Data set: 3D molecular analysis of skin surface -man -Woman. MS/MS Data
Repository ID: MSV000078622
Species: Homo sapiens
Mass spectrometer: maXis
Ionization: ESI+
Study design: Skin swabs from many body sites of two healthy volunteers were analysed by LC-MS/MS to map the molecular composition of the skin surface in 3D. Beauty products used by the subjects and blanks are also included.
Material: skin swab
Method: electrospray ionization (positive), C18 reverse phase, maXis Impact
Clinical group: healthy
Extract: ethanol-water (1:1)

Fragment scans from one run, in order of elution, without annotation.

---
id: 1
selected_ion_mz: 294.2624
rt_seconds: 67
mz_values: [135.0012, 143.1037, 144.9883, 153.1272, 160.1331, 183.1021, 200.0468, 203.0728, 235.0796, 251.0409, 253.0029, 255.2650, 282.9439, 283.3190]
intensity_values: [195, 97, 227, 357, 999, 246, 39, 175, 272, 97, 169, 234, 272, 52]

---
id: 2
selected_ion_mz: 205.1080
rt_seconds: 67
mz_values: [110.0358, 115.0540, 117.0577, 118.0631, 123.0790, 125.9883, 127.0561, 128.9565, 132.0826, 133.0817, 144.9906, 146.0596, 159.0948, 170.0611, 182.9081, 183.0993, 187.9568, 188.0692]
intensity_values: [109, 136, 179, 341, 109, 139, 152, 185, 159, 149, 139, 423, 146, 195, 132, 175, 195, 999]

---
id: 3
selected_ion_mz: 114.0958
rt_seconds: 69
mz_values: [81.1020, 96.0813, 102.9514, 110.9814]
intensity_values: [999, 847, 717, 912]

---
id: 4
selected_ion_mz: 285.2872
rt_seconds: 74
mz_values: [136.0576, 138.9701, 181.0557, 204.7808, 223.2436, 225.0134, 238.0025, 239.1522, 244.2200, 257.0837, 260.9914, 263.3017, 265.2494, 266.2454, 283.0811, 283.1112]
intensity_values: [709, 516, 645, 999, 548, 564, 484, 290, 580, 258, 500, 97, 290, 467, 822, 822]

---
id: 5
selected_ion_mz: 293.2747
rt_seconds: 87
mz_values: [81.9881, 98.0992, 99.0635, 123.0471, 133.0382, 139.0393, 160.1318, 161.1369, 204.0326, 209.1125, 228.9442, 251.0819, 257.1796, 267.0580, 273.2171, 274.2115, 277.1524, 291.0964]
intensity_values: [445, 491, 345, 327, 536, 999, 908, 291, 427, 436, 363, 309, 409, 445, 418, 436, 508, 327]

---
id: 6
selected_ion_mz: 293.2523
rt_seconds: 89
mz_values: [99.0417, 122.1096, 123.0447, 139.0381, 147.0468, 159.0771, 160.1359, 162.0604, 165.0529, 169.0452, 183.0995, 210.0950, 219.1768, 235.0961, 241.1540, 265.1005, 273.2172, 291.0837]
intensity_values: [391, 418, 581, 935, 399, 563, 999, 418, 726, 391, 481, 445, 399, 463, 418, 427, 454, 908]

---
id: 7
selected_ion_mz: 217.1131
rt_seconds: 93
mz_values: [123.0503, 151.0507, 167.0948, 170.9707, 172.9750, 174.9884, 185.1110, 193.0079, 198.1932, 200.9512, 200.9710, 215.0851, 215.2492]
intensity_values: [999, 109, 781, 545, 890, 690, 599, 836, 781, 563, 817, 454, 636]

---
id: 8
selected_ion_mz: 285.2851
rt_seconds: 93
mz_values: [107.0955, 121.0934, 125.0964, 127.0785, 167.0382, 180.1036, 198.0167, 223.1097, 224.1096, 225.1058, 243.2350, 243.9805, 244.9950, 251.1574, 262.9853, 265.2526, 283.1464, 283.2083]
intensity_values: [967, 999, 580, 435, 645, 677, 596, 951, 628, 661, 790, 628, 806, 451, 483, 564, 887, 419]

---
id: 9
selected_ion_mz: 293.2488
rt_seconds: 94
mz_values: [116.9574, 121.0276, 134.9802, 135.0050, 139.0403, 140.0406, 140.9926, 142.1220, 143.0512, 152.8857, 160.1350, 165.0598, 203.0613, 246.0489, 248.0164, 291.0833, 291.2285, 291.2602]
intensity_values: [177, 182, 195, 238, 260, 190, 225, 268, 221, 177, 999, 415, 229, 251, 186, 303, 190, 186]

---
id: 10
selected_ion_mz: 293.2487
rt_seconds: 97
mz_values: [123.0448, 124.0258, 134.0477, 134.1122, 134.9964, 138.9676, 139.0408, 140.0455, 140.1149, 142.1245, 152.1508, 160.1329, 166.0570, 246.1176, 263.0917, 291.0858, 291.1198, 291.2047]
intensity_values: [353, 369, 445, 420, 428, 378, 890, 520, 394, 361, 369, 839, 361, 361, 386, 999, 831, 453]

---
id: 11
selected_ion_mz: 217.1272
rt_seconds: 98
mz_values: [87.1056, 93.0181, 140.9146, 140.9335, 141.0895, 142.9822, 174.9963, 176.9790, 179.0688, 193.0021, 199.9453, 215.0769]
intensity_values: [88, 929, 666, 613, 543, 911, 771, 648, 718, 999, 648, 543]

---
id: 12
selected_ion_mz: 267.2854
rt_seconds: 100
mz_values: [128.9903, 167.0227, 177.0081, 197.1187, 213.0067, 219.0131, 220.9626, 224.0083, 229.0313, 233.2035, 237.0332, 237.1190, 247.2116, 248.1292, 249.1617, 250.1145, 255.0422, 265.0587]
intensity_values: [423, 492, 307, 300, 323, 392, 138, 254, 300, 108, 223, 323, 154, 300, 230, 100, 215, 999]

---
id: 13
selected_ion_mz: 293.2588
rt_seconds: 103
mz_values: [135.9484, 139.0356, 143.1321, 149.0200, 151.0383, 160.0497, 160.1360, 175.0252, 176.1063, 182.0692, 189.0141, 189.0551, 195.1064, 205.0398, 245.0602, 251.0343, 273.2101, 291.0894]
intensity_values: [463, 690, 515, 402, 412, 432, 999, 391, 412, 494, 381, 515, 515, 453, 381, 412, 422, 391]

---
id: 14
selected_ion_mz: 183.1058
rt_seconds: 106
mz_values: [97.0669, 125.9859, 126.0619, 126.9550, 126.9797, 128.9405, 137.0993, 141.9569, 153.0530, 161.9435, 163.0572, 165.0582, 165.0966, 165.9543, 166.0865]
intensity_values: [254, 254, 230, 200, 61, 392, 400, 999, 353, 146, 277, 284, 300, 346, 369]

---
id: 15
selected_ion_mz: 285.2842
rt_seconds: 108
mz_values: [124.1165, 130.9982, 133.0861, 177.1111, 188.8908, 223.0900, 241.1595, 242.0875, 242.9491, 249.2273, 257.2363, 265.2650, 266.2643, 267.1386, 267.2232, 279.6887, 283.1475, 283.1742]
intensity_values: [556, 518, 594, 645, 809, 405, 139, 670, 240, 303, 367, 481, 392, 658, 455, 240, 999, 607]

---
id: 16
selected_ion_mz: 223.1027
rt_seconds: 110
mz_values: [112.9523, 130.9687, 141.9602, 145.0527, 149.1293, 159.9665, 163.0293, 165.0556, 167.1049, 179.0020, 179.0260, 179.0553, 182.9913, 204.1117, 205.1936, 221.0186, 221.0731, 221.0932]
intensity_values: [468, 578, 765, 687, 718, 484, 734, 578, 609, 593, 515, 843, 484, 749, 468, 640, 999, 484]

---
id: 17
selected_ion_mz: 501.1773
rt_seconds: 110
mz_values: [183.0667, 217.0982, 217.1422, 293.1026, 299.1540, 300.3324, 303.9890, 340.8196, 348.9536, 365.9947, 375.9029, 379.9226, 382.2458, 411.1816, 423.0171, 443.0645, 483.2556]
intensity_values: [588, 874, 767, 999, 553, 714, 553, 535, 535, 535, 749, 749, 624, 588, 820, 500, 624]

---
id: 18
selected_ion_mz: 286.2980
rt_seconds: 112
mz_values: [153.1269, 196.0722, 225.0728, 227.1796, 250.9648, 267.0640, 268.1709, 269.1430]
intensity_values: [539, 320, 999, 160, 360, 859, 639, 679]

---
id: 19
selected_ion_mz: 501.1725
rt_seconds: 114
mz_values: [122.0345, 181.0447, 237.0267, 250.9016, 301.7480, 312.1274, 343.1147, 362.1251, 365.1384, 374.1299, 383.0048, 398.0117, 406.9309, 413.2462, 415.9897, 432.0741, 445.1361, 455.0539]
intensity_values: [693, 596, 725, 677, 548, 354, 999, 548, 548, 709, 483, 741, 709, 290, 532, 516, 467, 644]

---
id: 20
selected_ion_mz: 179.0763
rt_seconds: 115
mz_values: [97.9670, 118.9435, 120.9115, 132.0138, 141.9605, 161.1163, 162.9961, 163.1486]
intensity_values: [999, 978, 978, 282, 826, 717, 695, 912]

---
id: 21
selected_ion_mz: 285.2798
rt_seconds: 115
mz_values: [115.0751, 125.0027, 173.0795, 177.0582, 181.1545, 183.0963, 186.0813, 207.0679, 224.1003, 225.1174, 226.2415, 243.0019, 267.1191, 269.1298, 276.9927, 283.1106, 283.1596, 283.2580]
intensity_values: [750, 408, 500, 526, 473, 526, 460, 605, 684, 421, 828, 513, 473, 513, 658, 421, 999, 644]

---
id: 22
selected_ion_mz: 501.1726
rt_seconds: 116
mz_values: [122.0412, 126.9483, 195.0703, 275.1540, 321.1330, 338.9999, 387.2348, 406.9714, 411.1253, 411.3352, 414.1735, 415.2597]
intensity_values: [808, 319, 765, 999, 701, 574, 489, 722, 701, 191, 935, 659]

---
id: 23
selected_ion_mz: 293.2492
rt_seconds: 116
mz_values: [111.0044, 115.0646, 118.0381, 123.0524, 131.0621, 139.0374, 142.1196, 149.0491, 151.0408, 160.1348, 161.1345, 165.0557, 166.0903, 179.0687, 207.0652, 235.0945, 278.0937, 291.0857]
intensity_values: [186, 206, 240, 260, 240, 294, 191, 225, 318, 999, 245, 211, 230, 211, 245, 235, 215, 211]

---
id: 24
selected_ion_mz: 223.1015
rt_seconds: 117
mz_values: [118.0640, 150.9625, 153.0136, 159.9741, 161.0381, 177.0027, 179.0819, 189.1317, 197.0850, 205.0839, 207.0795, 207.8075, 208.0543, 220.8027]
intensity_values: [344, 868, 868, 574, 590, 721, 246, 672, 623, 999, 508, 688, 540, 311]

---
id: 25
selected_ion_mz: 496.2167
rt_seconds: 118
mz_values: [99.0871, 134.0683, 153.0505, 155.0686, 185.0824, 211.9477, 239.0842, 253.1038, 279.0968, 281.1052, 297.1369, 321.2007, 368.0002, 371.8816, 413.2505, 414.9474, 424.9555, 434.9667]
intensity_values: [109, 238, 233, 181, 999, 202, 264, 191, 342, 166, 212, 155, 186, 129, 140, 140, 31, 145]

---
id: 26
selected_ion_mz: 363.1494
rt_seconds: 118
mz_values: [110.0378, 137.0621, 153.0505, 163.0699, 167.0766, 191.0689, 193.0436, 204.0805, 205.0369, 205.8384, 255.1532, 300.1014, 303.1395, 305.0413, 326.1021, 341.1835, 343.1179, 361.2132]
intensity_values: [688, 737, 606, 753, 459, 737, 852, 737, 819, 622, 475, 655, 491, 442, 622, 557, 999, 835]

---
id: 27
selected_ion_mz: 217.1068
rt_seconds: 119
mz_values: [88.0778, 89.8969, 153.0186, 158.9212, 164.9790, 174.9859, 177.9917, 181.1520, 183.1072, 184.1131, 201.1091]
intensity_values: [999, 553, 749, 981, 660, 838, 589, 553, 589, 625, 838]

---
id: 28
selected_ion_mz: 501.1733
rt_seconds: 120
mz_values: [223.0977, 238.8382, 241.1320, 263.1627, 301.0780, 302.1322, 317.0873, 340.0157, 369.1198, 403.2703, 406.0086, 413.2426, 440.7680, 441.0647, 441.3280, 445.1072, 448.8773, 462.2788]
intensity_values: [799, 839, 839, 859, 599, 639, 639, 999, 739, 819, 959, 459, 519, 559, 619, 599, 340, 500]

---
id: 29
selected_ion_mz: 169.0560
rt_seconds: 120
mz_values: [110.9856, 111.0422, 114.9942, 122.9664, 126.0329, 126.1089, 139.0122, 141.0540, 143.1059, 151.0408, 151.0726, 153.0851, 167.0741, 167.1101]
intensity_values: [107, 767, 875, 571, 732, 196, 999, 339, 500, 749, 820, 553, 607, 696]

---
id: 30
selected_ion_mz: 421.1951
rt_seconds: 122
mz_values: [123.0458, 139.0428, 146.9910, 156.0367, 185.0675, 223.0923, 235.0913, 237.0207, 250.0891, 290.8887, 291.0842, 292.0838, 297.0923, 303.0875, 333.0751, 341.0695, 383.1686, 399.2357]
intensity_values: [210, 425, 172, 176, 195, 448, 165, 176, 165, 153, 999, 172, 218, 138, 145, 165, 157, 191]

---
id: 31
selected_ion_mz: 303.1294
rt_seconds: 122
mz_values: [94.0574, 108.8781, 115.8772, 122.0565, 136.9479, 137.0588, 138.0658, 179.0659, 180.0740, 213.0849, 245.1162, 256.1078, 267.0444, 268.0666, 285.2277, 286.1595, 287.1467, 301.1642]
intensity_values: [117, 120, 160, 190, 137, 999, 153, 156, 150, 130, 143, 206, 170, 143, 123, 127, 150, 153]

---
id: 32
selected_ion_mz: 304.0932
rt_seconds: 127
mz_values: [122.0416, 137.0598, 138.0635, 154.0566, 180.0498, 185.0865, 198.0751, 249.0859, 259.0735, 267.1548, 268.0696, 273.0355, 273.1177, 279.1963, 285.1266, 285.2745, 301.2123, 302.1767]
intensity_values: [321, 999, 585, 335, 364, 335, 414, 328, 435, 293, 763, 357, 321, 400, 335, 435, 350, 364]

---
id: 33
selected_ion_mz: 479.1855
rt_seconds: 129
mz_values: [133.0494, 189.0495, 209.0803, 224.1033, 227.0917, 251.0977, 257.0991, 277.0920, 281.0998, 299.1073, 311.1127, 313.1302, 317.1218, 337.0749, 392.0231, 393.0522, 407.1758, 477.1064]
intensity_values: [495, 363, 999, 388, 694, 388, 355, 347, 479, 363, 735, 388, 595, 347, 388, 347, 421, 429]

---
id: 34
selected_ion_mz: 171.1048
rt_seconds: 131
mz_values: [76.0780, 96.9984, 109.0287, 110.0671, 111.0128, 121.0407, 127.0829, 128.9835, 141.0209, 141.0564, 147.1793, 151.0604, 153.0309, 153.0911, 154.0938, 155.0662, 161.0357, 169.0488]
intensity_values: [505, 451, 881, 537, 612, 623, 451, 473, 494, 527, 527, 570, 494, 537, 494, 430, 602, 999]

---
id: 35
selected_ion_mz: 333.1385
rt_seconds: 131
mz_values: [122.0390, 123.0458, 124.9939, 128.0427, 137.0576, 138.0588, 167.0677, 168.0737, 187.0873, 192.1406, 194.7924, 232.1045, 233.1001, 243.0921, 257.0451, 259.0688, 274.0266, 303.1154]
intensity_values: [432, 315, 504, 360, 783, 297, 999, 324, 243, 414, 333, 495, 315, 279, 351, 324, 450, 360]

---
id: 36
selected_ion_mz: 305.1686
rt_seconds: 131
mz_values: [89.0592, 94.0459, 137.0600, 138.0630, 139.0638, 171.0877, 185.0802, 189.0114, 197.0628, 200.8072, 203.0102, 209.0664, 209.1150, 210.0543, 242.0940, 268.0700, 273.1082, 285.2749]
intensity_values: [195, 195, 999, 205, 232, 181, 367, 218, 321, 130, 125, 223, 177, 144, 163, 190, 153, 139]

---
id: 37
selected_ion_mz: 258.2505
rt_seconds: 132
mz_values: [112.0890, 133.0863, 166.0903, 213.0880, 215.0739, 220.2177, 221.1105, 226.0861, 237.0270, 239.1490]
intensity_values: [999, 999, 854, 781, 799, 636, 963, 981, 909, 599]

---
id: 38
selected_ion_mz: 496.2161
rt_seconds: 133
mz_values: [77.9766, 153.0580, 155.0663, 184.0510, 185.0815, 186.0898, 209.0805, 227.0931, 251.1005, 281.0992, 282.1021, 321.0047, 347.1392, 351.0955, 396.1007, 435.1454, 436.9574, 455.9082]
intensity_values: [198, 198, 424, 231, 999, 193, 203, 429, 240, 231, 193, 283, 203, 302, 236, 193, 217, 217]

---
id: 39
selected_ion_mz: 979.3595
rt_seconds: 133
mz_values: [160.0044, 237.1159, 270.0417, 283.1445, 315.0352, 365.0780, 378.8763, 390.3783, 501.1548, 503.1604, 579.2338, 614.1791, 695.0666, 738.0321, 803.0283, 827.9944, 850.1830, 866.1104]
intensity_values: [440, 390, 390, 330, 569, 460, 410, 380, 999, 529, 470, 460, 370, 340, 490, 410, 440, 400]

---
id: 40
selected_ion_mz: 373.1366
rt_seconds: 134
mz_values: [115.0348, 127.0382, 154.0840, 173.0824, 223.0622, 228.0806, 266.1057, 267.2692, 313.1238, 315.9262, 316.2093, 323.3912, 327.1743, 335.1529, 341.3420, 350.1714, 357.1025, 371.2758]
intensity_values: [754, 631, 719, 666, 578, 999, 666, 719, 666, 526, 508, 684, 789, 596, 929, 701, 561, 876]

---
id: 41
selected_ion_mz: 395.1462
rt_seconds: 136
mz_values: [122.0369, 122.9885, 143.1105, 144.9522, 152.9695, 167.0691, 178.0238, 178.9836, 180.9888, 230.7786, 249.0990, 257.0677, 276.0632, 280.0988, 305.0973, 310.1551, 391.0788, 392.8400]
intensity_values: [738, 584, 661, 630, 538, 707, 584, 584, 507, 569, 553, 876, 538, 983, 522, 599, 569, 999]

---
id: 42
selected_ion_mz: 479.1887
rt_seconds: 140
mz_values: [118.0078, 133.0492, 153.0531, 154.0598, 167.0715, 170.0533, 185.0810, 197.0842, 209.0802, 225.0818, 227.0901, 236.0643, 251.0884, 282.1012, 294.1361, 311.1071, 317.1245, 461.2781]
intensity_values: [206, 285, 202, 188, 335, 195, 469, 202, 508, 188, 999, 191, 368, 213, 180, 426, 270, 195]

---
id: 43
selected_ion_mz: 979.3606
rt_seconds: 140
mz_values: [195.0509, 317.1476, 348.0963, 348.1371, 373.0421, 456.0017, 501.1580, 501.2084, 502.1571, 503.1677, 504.1354, 531.1973, 637.0162, 709.1675, 799.1023, 827.4219, 922.0108, 925.1195]
intensity_values: [100, 122, 110, 139, 127, 88, 999, 122, 263, 86, 117, 100, 108, 112, 96, 98, 175, 110]

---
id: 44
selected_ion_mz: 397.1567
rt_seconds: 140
mz_values: [167.0739, 170.0585, 185.0811, 197.0796, 217.1423, 222.9907, 238.0423, 239.0813, 271.0336, 299.0785, 308.1394, 308.2162, 333.1371, 345.1248, 351.0396, 353.1270, 363.1412, 381.1885]
intensity_values: [819, 737, 639, 721, 999, 737, 590, 655, 672, 573, 721, 246, 819, 459, 639, 803, 410, 803]

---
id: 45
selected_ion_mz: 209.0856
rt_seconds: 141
mz_values: [107.0872, 121.0276, 123.9769, 142.0911, 149.0564, 151.0383, 153.9629, 162.1183, 163.1055, 163.1564, 173.9604, 182.0879, 193.0851, 193.8658, 194.0598, 194.1790, 207.1053]
intensity_values: [597, 611, 388, 477, 388, 731, 432, 179, 567, 999, 90, 432, 492, 507, 597, 194, 537]

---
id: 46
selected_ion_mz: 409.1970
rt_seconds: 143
mz_values: [126.1313, 205.0940, 218.0524, 240.1256, 279.1568, 279.2100, 289.1841, 293.0551, 325.1004, 337.2033, 341.0441, 345.0767, 347.2502, 348.2040, 366.1549, 373.1532, 375.1049, 383.0520]
intensity_values: [627, 762, 999, 694, 559, 999, 644, 694, 660, 610, 881, 610, 627, 745, 610, 915, 627, 610]

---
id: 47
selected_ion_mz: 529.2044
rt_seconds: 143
mz_values: [205.0456, 207.1398, 209.0806, 210.0976, 240.0300, 251.1226, 257.0950, 283.0005, 283.1579, 296.9965, 311.1266, 312.1032, 363.1223, 401.0792, 406.9917, 412.1187, 415.2639, 526.2277]
intensity_values: [760, 611, 581, 715, 566, 581, 999, 671, 820, 551, 566, 581, 626, 686, 686, 626, 939, 596]

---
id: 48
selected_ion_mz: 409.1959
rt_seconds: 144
mz_values: [124.0480, 180.9834, 199.0599, 215.1470, 229.1097, 239.0383, 251.1259, 269.0813, 278.1487, 311.8433, 327.2068, 339.1102, 351.0248, 364.1510, 365.1809, 391.0866, 391.3464, 407.2971]
intensity_values: [566, 716, 886, 999, 716, 622, 697, 905, 980, 905, 622, 245, 603, 660, 622, 679, 622, 641]

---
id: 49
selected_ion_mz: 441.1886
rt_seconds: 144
mz_values: [164.9690, 192.0718, 203.0954, 219.1353, 238.0977, 241.1349, 309.1255, 340.1775, 344.1090, 350.9242, 357.0462, 379.2407, 381.0878, 384.1320, 384.1905, 394.0993, 400.2190, 423.2191]
intensity_values: [859, 939, 879, 819, 939, 580, 760, 919, 640, 640, 740, 520, 859, 999, 620, 720, 939, 500]

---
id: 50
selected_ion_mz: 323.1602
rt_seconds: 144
mz_values: [93.0719, 118.8591, 127.0741, 145.0984, 153.0581, 180.1036, 193.0632, 214.0072, 226.9969, 235.9927, 248.1451, 269.2054, 282.8500, 287.1201, 303.2820, 307.1587, 313.0956, 321.1404]
intensity_values: [924, 999, 754, 943, 961, 961, 641, 905, 754, 735, 867, 717, 773, 905, 811, 660, 773, 697]

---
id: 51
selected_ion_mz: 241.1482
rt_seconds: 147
mz_values: [98.0420, 98.1228, 105.0724, 109.0610, 119.1044, 129.0333, 139.0803, 141.0919, 144.1053, 146.0830, 195.0927, 197.0741, 197.1237, 198.1120, 199.9482, 235.0062, 239.0910, 239.1273]
intensity_values: [917, 754, 770, 737, 917, 704, 901, 950, 999, 934, 655, 672, 786, 672, 704, 901, 672, 786]

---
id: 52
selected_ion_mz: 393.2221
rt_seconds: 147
mz_values: [97.0671, 128.9859, 148.9910, 157.0827, 167.0382, 167.0745, 168.0403, 183.0697, 197.0434, 200.2015, 207.1055, 233.0729, 298.0642, 305.0382, 311.1618, 319.9610, 339.2274, 348.1188]
intensity_values: [779, 813, 694, 711, 745, 999, 830, 796, 864, 847, 796, 881, 847, 745, 762, 660, 745, 847]

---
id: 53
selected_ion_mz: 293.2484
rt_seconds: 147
mz_values: [112.8510, 123.0429, 124.0413, 133.0611, 139.0381, 159.9844, 160.1321, 174.9990, 195.0149, 209.9506, 232.0623, 235.0795, 235.1039, 245.0168, 249.0707, 255.2235, 273.2137, 291.1267]
intensity_values: [325, 365, 238, 285, 698, 270, 999, 270, 325, 238, 404, 436, 404, 380, 206, 325, 222, 373]

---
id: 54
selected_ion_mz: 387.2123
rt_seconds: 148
mz_values: [123.1189, 131.0897, 133.0865, 149.0973, 151.1438, 161.1311, 162.0680, 189.1256, 197.9609, 207.1384, 208.1391, 225.1461, 244.0771, 251.1359, 287.0395, 322.1830, 364.2044, 371.2277]
intensity_values: [204, 189, 300, 211, 200, 414, 204, 274, 207, 999, 455, 337, 226, 200, 189, 244, 200, 618]

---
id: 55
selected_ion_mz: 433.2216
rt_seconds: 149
mz_values: [139.0499, 192.0830, 209.0780, 224.9866, 242.0201, 244.1176, 286.0861, 290.0719, 298.0954, 303.0916, 318.9653, 344.1831, 368.1804, 418.1897, 430.9962, 431.1574, 431.1863, 431.2318]
intensity_values: [719, 771, 999, 298, 631, 824, 578, 614, 631, 473, 561, 578, 508, 438, 736, 561, 456, 807]

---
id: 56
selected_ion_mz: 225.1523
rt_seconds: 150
mz_values: [110.1048, 111.9691, 125.0608, 131.0054, 131.0213, 140.9856, 149.1076, 155.0689, 159.9643, 181.1602, 184.9189, 186.9596, 188.0606, 190.1268, 203.0898, 207.1428, 208.0805, 223.0899]
intensity_values: [628, 693, 644, 580, 999, 725, 644, 548, 902, 789, 821, 548, 934, 854, 951, 596, 564, 612]

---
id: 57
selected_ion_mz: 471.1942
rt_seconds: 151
mz_values: [149.9129, 150.9625, 185.0459, 187.0302, 195.0175, 228.9167, 283.1444, 284.1398, 305.1665, 321.2150, 336.9145, 350.1898, 358.1862, 454.7954, 455.2504, 456.2863, 467.1438, 469.1806]
intensity_values: [519, 519, 439, 509, 450, 479, 619, 450, 450, 500, 450, 500, 539, 439, 999, 729, 579, 479]

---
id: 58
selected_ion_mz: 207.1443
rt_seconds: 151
mz_values: [95.0870, 120.0836, 128.9903, 129.0920, 135.0865, 141.0894, 143.9666, 149.0577, 161.1316, 170.0869, 177.0372, 180.8949, 205.0398, 205.0939]
intensity_values: [795, 840, 976, 863, 885, 885, 931, 908, 931, 976, 363, 545, 818, 999]

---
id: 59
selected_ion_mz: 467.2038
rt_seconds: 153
mz_values: [98.9782, 107.0501, 149.0589, 165.0200, 181.0502, 192.0771, 209.0748, 212.0637, 225.0520, 265.1357, 279.1169, 281.1384, 287.1498, 317.0838, 374.1495, 397.1430, 422.6859, 465.0515]
intensity_values: [929, 701, 718, 753, 841, 736, 718, 666, 771, 771, 701, 893, 718, 753, 841, 999, 981, 911]

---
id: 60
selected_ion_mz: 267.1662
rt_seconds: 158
mz_values: [120.0815, 141.0658, 147.0804, 153.0876, 161.1294, 184.0483, 192.0606, 205.1278, 207.0624, 210.1178, 213.0938, 217.0514, 219.0233, 224.1185, 247.1208, 248.1229, 249.1114, 265.1464]
intensity_values: [671, 765, 624, 999, 765, 624, 984, 593, 656, 624, 578, 578, 702, 671, 702, 702, 687, 656]
